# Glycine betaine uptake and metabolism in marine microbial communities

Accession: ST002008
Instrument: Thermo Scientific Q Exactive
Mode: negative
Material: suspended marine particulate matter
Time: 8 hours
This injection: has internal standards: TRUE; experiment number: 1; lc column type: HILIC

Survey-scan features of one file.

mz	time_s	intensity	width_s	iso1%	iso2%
138.0188	809	1.4e5	10	-	-
211.9174	809	1.1e5	9	-	-
113.0345	809	7.5e4	5	-	-
63.9995	810	1.6e5	6	-	-
328.8794	812	2.6e5	65	-	-
80.9156	812	1.1e5	14	-	-
280.9058	812	2.9e5	63	-	-
312.9020	812	2.0e5	26	-	-
190.9181	813	1.2e5	6	-	-
164.9387	813	1.1e5	10	-	-
297.8859	814	1.8e5	19	-	-
214.9335	814	1.8e5	44	-	-
346.8776	814	1.8e5	40	-	-
252.8924	814	1.7e5	16	-	-
259.1412	814	1.5e5	11	-	-
249.9702	814	1.5e5	19	-	-
394.8511	815	1.9e5	48	-	-
88.0028	815	1.2e5	8	-	-
61.0049	816	2.3e5	31	-	-
288.8869	816	1.9e5	33	-	-
61.9983	817	2.3e5	11	-	-
146.0238	817	1.2e5	14	-	-
388.8344	818	1.1e5	8	-	-
200.9859	818	1.1e5	7	-	-
97.0396	819	1.8e5	18	-	-
116.0244	819	1.4e5	14	-	-
120.0556	820	5.7e5	15	-	-
136.0506	820	5.4e5	13	-	-
163.0617	820	5.3e5	17	-	-
65.9972	820	3.2e5	10	-	-
108.0192	820	2.2e5	8	-	-
173.0825	820	1.6e5	11	-	-
114.0186	820	1.4e5	7	-	-
277.8895	820	1.3e5	6	-	-
199.1699	820	9.4e4	17	-	-
171.9906	821	3.6e5	11	-	-
74.0235	821	1.5e5	14	-	-
412.8494	821	1.2e5	11	-	-
110.0430	821	9.8e4	8	-	-
294.8775	821	9.1e4	8	-	-
